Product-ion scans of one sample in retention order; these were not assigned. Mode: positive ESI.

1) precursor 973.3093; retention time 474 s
Strong	325.112	163.060	145.050
Medium	677.730	326.112	325.149	289.091	146.056
Weak	889.257	855.300	769.009	751.688	648.209	587.065	583.379	568.458	554.605	529.895	528.573	517.909	489.208	432.233	432.195	329.203	329.180	318.174	308.106	275.055	253.071	165.065	128.046	127.045

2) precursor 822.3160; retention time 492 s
Strong	822.326
Weak	820.380	820.316	819.346	806.329	805.322	804.313	795.349	794.330	760.331	736.296	735.291	717.281	700.269	699.272	689.288	640.286	639.784	560.217	559.215	446.139	445.136	418.142	417.140	399.129	304.089

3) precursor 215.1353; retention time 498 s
Strong	125.071
Medium	199.088	173.108	173.092	170.056	159.085	153.108	130.067
Weak	203.131	195.076	194.066	188.096	184.962	184.025	181.078	177.105	172.092	170.101	169.130	158.072	157.079	156.055	151.119	144.082	144.062	138.070	134.070	133.072	129.100	126.072	125.112	121.065	115.053	110.067	107.049	100.086

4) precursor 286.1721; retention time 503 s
Strong	183.146
Medium	262.153	229.160	212.119	211.144	203.081	189.123	184.147	175.115	143.119	142.083	130.087	129.104	127.086	116.072	110.069
Weak	269.141	267.116	253.105	245.121	225.154	194.129	189.081	181.123	168.110	167.086	158.089	156.075	153.137	151.099	142.068	136.088	136.072	132.100	130.112	103.060

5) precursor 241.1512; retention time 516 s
Strong	197.129
Medium	195.150	155.081	151.124	141.064	134.097
Weak	235.118	226.122	225.124	224.180	223.113	198.129	196.153	195.108	195.037	183.091	183.064	181.104	178.093	167.151	162.060	154.939	152.107	148.086	144.857	141.087	139.086	131.061	130.054	129.070	127.087	125.072	122.095	109.094	97.073	95.064

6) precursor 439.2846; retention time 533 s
Strong	229.155	211.145	183.150	169.134
Medium	342.236	328.224	326.208	279.146	245.189	231.173	230.161	197.128	120.082	120.054
Weak	329.221	327.210	310.211	280.157	251.107	244.109	233.142	227.136	215.138	212.146	209.089	205.097	198.130	184.149	178.066	175.098	167.082	134.068	126.054	121.038	112.050	98.062

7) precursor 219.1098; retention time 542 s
Strong	120.080
Medium	146.095	121.082	113.036	103.054
Weak	174.091	156.173	147.100	132.055	131.075	131.050	130.061	129.068	128.059	118.063	117.069	105.071

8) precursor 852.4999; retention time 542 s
Strong	852.507
Weak	850.490	772.902	733.806	657.253	646.265	628.246	626.210	619.271	587.264	543.221	542.253	520.308	498.203	467.674	409.184	400.194	397.182	366.147	349.065	348.112	348.067	264.131	254.096	244.132	243.029	233.132	233.082	213.124	204.088	197.092	189.088	183.150	166.062	136.062	130.050

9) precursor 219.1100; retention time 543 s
Strong	120.080
Medium	146.096	121.084	113.035	103.053
Weak	174.089	147.099	144.081	131.076	130.067	129.070	128.059	118.064	105.070	104.057

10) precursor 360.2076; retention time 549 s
Strong	201.123
Medium	249.081	202.127	183.114	155.117	116.069
Weak	301.123	296.194	273.126	263.148	260.047	245.193	244.102	229.118	227.063	214.093	211.161	209.063	200.088	199.107	198.112	186.156	184.093	181.101	181.050	177.068	167.082	159.083	152.059	150.032	143.079	138.093	134.048	128.107	116.036	113.072

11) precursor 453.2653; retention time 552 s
Strong	211.143
Medium	212.146	197.127
Weak	243.133	198.132	183.147	132.102	129.065

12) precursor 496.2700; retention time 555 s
Strong	351.204	266.114	183.148
Medium	379.198	352.207	267.122	238.123	229.156	211.141	184.160	183.076	120.083
Weak	380.200	353.208	284.102	278.118	263.105	256.075	255.118	254.114	253.124	240.167	239.124	236.137	236.111	235.114	231.170	231.108	229.115	205.040	184.078	179.040	153.061	146.060	141.064	127.083

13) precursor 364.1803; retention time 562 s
Strong	364.183	251.100	152.056
Medium	266.123	265.114	252.107	247.106	205.096	166.086	156.104	130.068	126.056	120.083	118.090
Weak	314.134	293.143	278.145	248.068	231.107	211.180	204.105	196.083	172.091	170.070	168.087	161.033	151.007	144.079	140.069	137.092	132.104	132.082	132.057	125.069	125.034	122.083

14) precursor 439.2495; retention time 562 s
Strong	229.154
Medium	230.156	183.114	116.070
Weak	391.160	378.102	328.208	292.171	279.101	244.091	243.084	230.202	227.063	225.076	224.078	212.087	211.105	209.089	207.070	197.127	189.070	185.088	180.066	179.074	178.075	155.112	151.095	138.088	136.071	132.101	130.050	129.066	128.045	124.081	120.047	95.054

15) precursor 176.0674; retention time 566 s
Strong	130.064
Medium	131.068	118.065
Weak	146.059	132.044	128.049	117.057	104.055	103.052

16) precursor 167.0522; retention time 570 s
Strong	151.024
Medium	167.055	152.023	149.043	134.015	133.014
Weak	157.001	153.018	152.153	138.077	136.116	135.035	135.016	124.089	123.009	120.978	120.075	119.057	115.100	108.082	104.982	104.017	103.043	103.026	96.068

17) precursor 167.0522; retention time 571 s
Strong	151.024
Medium	167.055	152.024	149.047	134.016	133.012
Weak	157.000	135.012	125.108	125.067	124.059	120.090	115.011	108.065	104.046	103.051

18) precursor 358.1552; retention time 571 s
Strong	197.128
Medium	198.132	132.102	129.065
Weak	356.219	315.131	235.116	232.099	212.108	211.145	211.110	204.151	201.131	199.135	195.105	195.075	183.110	181.062	170.098	169.095	166.053	154.089	141.100	139.052	136.040	134.043	130.069	126.053	115.039	113.111	113.033	98.063

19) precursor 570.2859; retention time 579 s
Strong	360.191	263.138
Medium	361.196	264.144
Weak	314.190	308.160	265.148	225.122	217.134	211.105	195.111	183.113	167.116	126.056

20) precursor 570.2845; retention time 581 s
Strong	360.190	263.139
Medium	361.192	264.144
Weak	362.194	314.187	308.161	297.166	265.145	255.075	230.112	225.126	211.104	195.111	183.111	167.115	126.055

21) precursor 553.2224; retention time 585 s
Strong	277.120	231.111	166.084	120.080
Medium	278.123	275.133	259.103	232.113	229.155	136.064
Weak	520.266	491.216	455.176	416.171	359.231	329.082	324.930	305.077	298.123	293.129	279.156	276.146	264.157	248.026	242.111	240.055	239.131	233.111	226.064	194.082	183.150	174.058	169.139	163.079	148.065	130.052

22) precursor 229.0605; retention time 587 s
Strong	212.037
Medium	213.040	158.025
Weak	229.064	214.033	213.092	212.081	210.038	191.034	186.059	183.061	182.152	180.031	179.033	159.038	156.077	156.045	154.156	150.071	132.014	114.088	112.019	110.992	108.044

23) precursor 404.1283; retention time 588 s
Strong	136.061
Medium	213.015	164.994
Weak	404.126	399.135	361.147	350.070	315.082	304.108	294.132	273.192	271.179	269.230	261.064	258.079	234.123	214.016	203.148	203.115	197.074	168.056	146.013	144.062	137.065	137.050	136.028	128.108	121.028	115.041	106.045	98.984	97.987	97.029

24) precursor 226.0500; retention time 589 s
Strong	178.031	120.043
Medium	209.041	208.041	179.034	150.036
Weak	226.049	212.036	210.026	191.033	190.032	183.084	180.028	179.151	163.023	162.056	158.023	157.076	153.015	150.975	121.047	120.079	103.056

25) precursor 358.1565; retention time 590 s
Strong	197.128
Medium	198.129	134.045	129.066
Weak	312.100	311.132	272.143	269.046	268.092	263.167	258.210	254.091	253.113	245.080	229.113	226.115	219.112	211.132	202.083	196.864	193.120	190.976	188.075	187.093	184.792	184.091	172.039	155.078	141.104	141.064	121.068	120.074	116.072	115.050	109.098	109.067

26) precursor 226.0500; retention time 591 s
Strong	178.032	120.045
Medium	208.043	179.035
Weak	226.048	212.018	209.067	209.046	197.190	192.023	191.032	190.029	180.026	178.078	175.009	161.010	152.039	151.040	150.038	149.029	145.047	143.068	138.054	137.965	137.004	126.058	124.967	123.089	121.048	117.052	109.957	95.083

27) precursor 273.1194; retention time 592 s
Strong	273.123	189.066
Medium	190.070	171.054	145.075
Weak	271.107	256.118	225.127	198.087	177.125	173.067	172.056	162.053	161.074	146.058	144.043	143.056	134.069	130.065	127.086	126.090	121.047	120.044	118.063	116.048

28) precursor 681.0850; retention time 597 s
Strong	622.024	352.042	330.062	216.990
Medium	663.243	417.214	360.194	353.045	263.145	248.099	136.065
Weak	566.054	476.001	436.176	405.131	401.201	399.113	365.215	360.136	351.217	350.070	348.177	348.079	347.164	324.191	292.116	283.171	242.088	237.109	235.097	232.090	229.148	167.079	158.037	128.103	117.073

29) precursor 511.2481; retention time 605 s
Strong	255.112	227.117
Medium	311.156	283.107	256.117	229.152	210.058	197.127	130.065
Weak	408.831	385.207	347.114	321.109	313.088	299.160	284.114	269.113	260.181	260.110	246.040	228.109	214.129	213.059	212.051	201.120	197.099	185.053	182.091	178.074	160.095	152.054	143.120	141.108	140.071	136.063	120.083

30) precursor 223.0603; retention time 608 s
Strong	209.010	207.034	178.032	120.043
Medium	218.984	211.000	210.007	208.033	201.091	191.031	190.993	178.112	165.055	150.035	138.092	137.067	135.039

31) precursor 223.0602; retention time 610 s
Strong	209.013	207.033	191.000	178.034	120.041
Medium	221.195	210.011	195.078	193.014	181.144	179.942	179.122	169.033	151.111	147.078	146.090	137.010	127.109	117.060	111.052	97.052

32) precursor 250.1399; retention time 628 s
Strong	120.081
Medium	121.083	103.054
Weak	248.073	203.143	174.151	173.136	169.043	166.088	158.107	157.980	147.088	135.086	131.051	125.087	120.057	119.071

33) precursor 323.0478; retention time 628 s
Strong	219.059
Medium	321.239	279.058	277.122	221.059	191.035	190.029	187.094	178.032	146.025
Weak	321.168	321.132	277.172	277.003	263.152	253.056	251.084	248.072	225.011	221.994	220.062	219.990	209.099	207.074	206.069	204.039	199.084	193.048	184.207	179.026	177.990	172.041	145.088	144.060	140.032	102.039

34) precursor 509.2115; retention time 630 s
Strong	425.158	397.171
Medium	509.211	507.297	427.161	426.155	414.183	398.170	354.109	326.155	314.090	287.099	268.115	267.110	223.076	159.042
Weak	507.337	411.676	381.150	378.181	370.144	351.111	299.111	293.100	292.103	288.935	288.088	285.068	280.160	253.094	209.086	209.053	195.111	189.129	159.067	152.991

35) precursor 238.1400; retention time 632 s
Strong	178.122
Medium	179.126	162.091	148.073	136.109
Weak	219.030	211.152	210.160	203.118	196.143	179.163	164.102	161.094	150.112	147.120	146.063	143.072	138.000	137.094	137.061	133.103	123.040	122.061	119.088	109.105	109.068	107.072	95.087

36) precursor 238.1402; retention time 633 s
Strong	178.121
Medium	238.142	179.127	136.110	119.087	109.064
Weak	220.108	220.010	209.095	200.892	195.129	195.098	180.134	178.048	178.024	166.083	163.097	162.095	159.090	155.112	154.115	150.135	149.085	148.076	147.066	146.062	145.087	137.104	136.082	121.098	111.100	110.098	108.079	103.057	95.086	95.054

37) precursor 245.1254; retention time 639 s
Strong	126.091	120.045
Medium	245.125	161.070	121.051
Weak	230.110	230.054	216.113	202.106	173.103	162.072	144.043	141.069	134.064	127.092	122.046	106.066	105.029

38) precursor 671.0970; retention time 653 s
Strong	347.048
Medium	348.052	246.001
Weak	349.046	325.065	303.057	269.070	247.003	243.053

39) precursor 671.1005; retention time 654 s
Strong	347.049
Medium	349.046	348.051	246.001
Weak	325.068	303.057	269.073	247.006	243.054	190.031

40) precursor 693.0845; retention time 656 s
Strong	369.030	325.067
Medium	370.026	347.047	326.071
Weak	670.327	551.484	550.496	549.486	497.134	379.270	373.034	371.072	371.020	369.230	369.197	367.245	367.173	364.204	349.145	327.359	327.128	327.072	289.033	246.147	235.170	221.995	206.026	205.166	197.085	179.098	150.964	148.964	128.054	109.102	101.029

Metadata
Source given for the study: Colostethus panamansis
MS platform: maXis
Sample: setting: ventral skin; medium: R2A broth; extract: ethyl acetate
Dataset: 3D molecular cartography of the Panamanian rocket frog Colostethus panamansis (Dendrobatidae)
